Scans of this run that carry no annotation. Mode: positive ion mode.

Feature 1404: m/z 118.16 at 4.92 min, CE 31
strong (>30%): 72.09

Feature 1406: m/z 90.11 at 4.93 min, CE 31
strong (>30%): 61.23 61.96 72.08
medium (5-30%): 60.23
weak (<5%): 56.85 73.12 90.20

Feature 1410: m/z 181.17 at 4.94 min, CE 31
strong (>30%): 133.18 134.12
medium (5-30%): 135.11 149.04
weak (<5%): 132.10 136.17 162.03 163.10

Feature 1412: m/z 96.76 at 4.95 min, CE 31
strong (>30%): 55.13 69.13 79.10
medium (5-30%): 67.14 97.14

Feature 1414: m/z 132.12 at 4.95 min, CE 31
strong (>30%): 86.13
weak (<5%): 88.96

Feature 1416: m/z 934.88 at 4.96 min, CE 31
strong (>30%): 906.92 916.21
medium (5-30%): 366.36 411.31 455.89 504.42 581.61 604.30 657.52 689.53 711.51 713.25 764.51 780.36 786.97 793.14 831.40 832.57 847.20 863.53 864.75 869.41 875.22 877.14 888.13 889.51 891.41 892.08 899.40 903.69 905.72 915.46 916.90 917.72 921.06 922.53

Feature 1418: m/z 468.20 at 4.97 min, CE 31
strong (>30%): 393.20 397.04 421.27 422.27 435.11 449.59 451.88
medium (5-30%): 253.37 282.90 284.92 303.49 310.03 314.47 323.11 325.39 335.29 339.37 341.05 347.52 381.30 386.74 391.03 392.41 394.19 407.04 409.52 410.21 410.90 423.65 425.04 437.50 439.09 443.10 446.97 450.62 458.91

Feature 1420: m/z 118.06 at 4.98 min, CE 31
strong (>30%): 72.22

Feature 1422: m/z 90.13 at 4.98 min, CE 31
strong (>30%): 61.83 72.11
medium (5-30%): 60.37 73.07 90.21
weak (<5%): 58.31

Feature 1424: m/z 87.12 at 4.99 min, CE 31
strong (>30%): 55.14 69.09
medium (5-30%): 57.09
weak (<5%): 59.12

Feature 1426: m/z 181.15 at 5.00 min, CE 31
strong (>30%): 133.19 134.12
medium (5-30%): 135.12 148.99
weak (<5%): 132.11 160.98 162.09 163.16

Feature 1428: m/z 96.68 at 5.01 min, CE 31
strong (>30%): 55.11 69.19 79.13
medium (5-30%): 89.15

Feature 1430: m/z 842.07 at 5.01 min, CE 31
strong (>30%): 788.12 808.78 822.46 823.80
medium (5-30%): 300.07 336.67 363.43 499.19 502.07 521.41 550.24 587.17 618.41 619.54 637.05 641.63 651.61 652.57 677.14 729.33 730.35 731.60 740.70 754.58 776.94 780.70 795.45 796.36 809.66 810.65 812.37 820.49 824.46 825.19 830.28 832.53

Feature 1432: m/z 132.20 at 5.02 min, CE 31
strong (>30%): 86.18
weak (<5%): 89.05

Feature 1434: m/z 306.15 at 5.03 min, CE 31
strong (>30%): 288.89
medium (5-30%): 144.93 216.86
weak (<5%): 271.19

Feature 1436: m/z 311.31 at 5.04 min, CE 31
strong (>30%): 279.16 293.28 294.45 311.35
medium (5-30%): 97.30 111.22 167.05 177.14 185.19 206.22 212.15 218.98 223.30 225.19 226.27 233.10 237.17 250.94 253.93 255.05 257.24 258.13 261.15 263.27 265.21 267.24 269.45 275.32 278.19 280.47 281.76 283.24 292.42 297.20 301.17 302.24

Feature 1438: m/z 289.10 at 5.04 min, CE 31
strong (>30%): 270.21 271.18
medium (5-30%): 118.19 144.16 145.09 226.01 242.10 243.19 245.23 256.22 257.05
weak (<5%): 100.07 176.26 216.36 217.07 218.34 228.20 241.32 243.95 246.26 252.39 258.99 260.22 261.12 271.99 274.19 274.93

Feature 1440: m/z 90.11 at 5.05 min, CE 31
strong (>30%): 61.01 62.00 72.14
medium (5-30%): 89.93
weak (<5%): 57.25 58.28

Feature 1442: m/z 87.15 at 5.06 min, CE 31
strong (>30%): 55.07 69.17
medium (5-30%): 57.13
weak (<5%): 59.15

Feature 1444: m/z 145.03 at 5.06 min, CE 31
strong (>30%): 73.10 85.07 127.15
medium (5-30%): 86.09 103.10
weak (<5%): 98.15 99.13 100.08 113.10 116.05 126.25

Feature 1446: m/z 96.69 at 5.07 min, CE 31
strong (>30%): 55.15 68.39 69.15 79.08
medium (5-30%): 51.26 59.15 67.13 77.15 97.01

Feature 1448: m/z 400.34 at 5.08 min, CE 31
strong (>30%): 239.05 341.21
medium (5-30%): 342.25
weak (<5%): 123.17 144.21 240.15 257.31 367.90 381.29

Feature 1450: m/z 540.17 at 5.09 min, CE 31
strong (>30%): 480.29 493.12 503.44 507.25 508.59 511.13 521.70 522.44 523.39 527.98
medium (5-30%): 279.17 283.26 297.02 317.20 339.67 344.37 411.26 430.06 449.47 464.84 466.27 467.53 468.67 479.01 485.36 491.23 494.35 497.15 498.15 505.19 506.03 509.50 512.32 520.84 524.63 533.89

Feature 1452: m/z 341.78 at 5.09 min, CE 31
strong (>30%): 324.99
medium (5-30%): 309.19 310.19 323.24
weak (<5%): 283.31 295.22 313.02

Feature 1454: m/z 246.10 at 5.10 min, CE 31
strong (>30%): 227.10 228.33 229.10
medium (5-30%): 156.17 198.99 200.09 203.10 213.08 214.02 215.01
weak (<5%): 157.16 201.13 217.10 218.95 231.18 232.08

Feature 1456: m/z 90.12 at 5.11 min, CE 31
strong (>30%): 61.48 62.13 72.10
medium (5-30%): 60.26
weak (<5%): 58.26 59.13 73.30

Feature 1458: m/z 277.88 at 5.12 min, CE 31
strong (>30%): 201.11 235.20 245.00 259.26 260.25 261.14
medium (5-30%): 113.23 135.11 145.26 155.16 167.16 175.11 189.12 203.17 205.09 207.10 215.02 217.15 218.33 219.17 220.28 221.13 229.07 231.06 231.94 232.99 234.09 236.22 241.25 246.06 247.18 249.07 250.17 258.57 262.48 263.86

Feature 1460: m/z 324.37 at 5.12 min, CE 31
strong (>30%): 100.10 305.33 306.30
medium (5-30%): 113.10 221.30 244.19 258.33 261.34 262.29 280.26 286.28 287.29 288.32 307.38
weak (<5%): 128.23 177.24 207.24 219.23 220.33 222.27 225.26 228.15 230.19 235.22 239.23 243.18 245.23 246.24 250.27 259.33 263.28 276.17 277.25 278.39 289.34 304.35

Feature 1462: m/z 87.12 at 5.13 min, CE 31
strong (>30%): 55.15 69.09
medium (5-30%): 57.15
weak (<5%): 59.28

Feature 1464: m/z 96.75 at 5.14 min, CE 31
strong (>30%): 55.12 69.22
medium (5-30%): 67.09 68.09 79.02

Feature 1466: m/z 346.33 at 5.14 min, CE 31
strong (>30%): 327.02 328.19 329.18
medium (5-30%): 240.16 242.43 243.84 247.00 253.41 256.35 274.72 283.25 284.19 290.39 297.09 299.35 300.14 305.25 311.28 313.10 314.13 337.89
weak (<5%): 122.22 143.98 163.13 191.18 211.41 213.17 241.82 269.21 287.21 291.12 295.49 310.28 316.11 332.22 346.45

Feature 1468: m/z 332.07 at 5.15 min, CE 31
strong (>30%): 284.98 297.24 299.01 303.09 313.14 314.21 332.31
medium (5-30%): 201.15 221.27 229.18 246.28 252.97 254.85 257.03 261.21 267.04 271.05 273.02 275.13 279.20 281.17 283.02 286.21 287.09 288.29 289.03 295.16 296.43 300.18 301.14 304.31 305.26 306.95 315.09 316.29 317.15

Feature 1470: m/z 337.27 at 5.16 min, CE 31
strong (>30%): 263.13 305.03 319.18
medium (5-30%): 127.02 165.00 197.09 209.18 211.04 237.08 238.15 249.31 262.09 264.12 265.18 275.12 276.55 277.30 290.33 291.25 293.15 297.16 300.48 301.30 304.32 306.29 308.13 309.11 318.34 320.35 321.31 322.14 337.45
weak (<5%): 222.35 251.19 278.40 281.27

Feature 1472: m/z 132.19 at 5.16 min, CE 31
strong (>30%): 86.15

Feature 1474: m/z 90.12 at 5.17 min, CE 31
strong (>30%): 61.90 72.11
medium (5-30%): 60.74
weak (<5%): 58.05 89.97

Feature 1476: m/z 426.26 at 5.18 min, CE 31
strong (>30%): 373.16
medium (5-30%): 355.25 390.85

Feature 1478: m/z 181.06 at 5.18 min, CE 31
strong (>30%): 133.16 134.13
medium (5-30%): 116.10 135.10 163.11
weak (<5%): 132.22 149.02 161.02 162.04

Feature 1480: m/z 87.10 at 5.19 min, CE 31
strong (>30%): 55.08 69.14
medium (5-30%): 57.17
weak (<5%): 87.17

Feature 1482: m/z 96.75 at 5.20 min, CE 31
strong (>30%): 55.12 69.21 79.14
medium (5-30%): 67.15 80.31
weak (<5%): 77.94

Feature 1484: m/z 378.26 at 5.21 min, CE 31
strong (>30%): 288.90 360.88
medium (5-30%): 145.12 215.96 216.85
weak (<5%): 144.47

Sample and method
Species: Rattus norvegicus
Acquired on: Thermo Q Exactive Orbitrap
Study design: Study of cerebral metabolite pools in rat brain after acute cocaine injection and after withdrawal following repeated cocaine, compared with controls.
Run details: material: brain tissue; method: positive mode, reversed phase C18-PFP; chromatography: Reversed phase; ACE Excel 2 C18-PFP (100 x 2.1mm, 2um)
Title: Cocaine administration and withdrawal
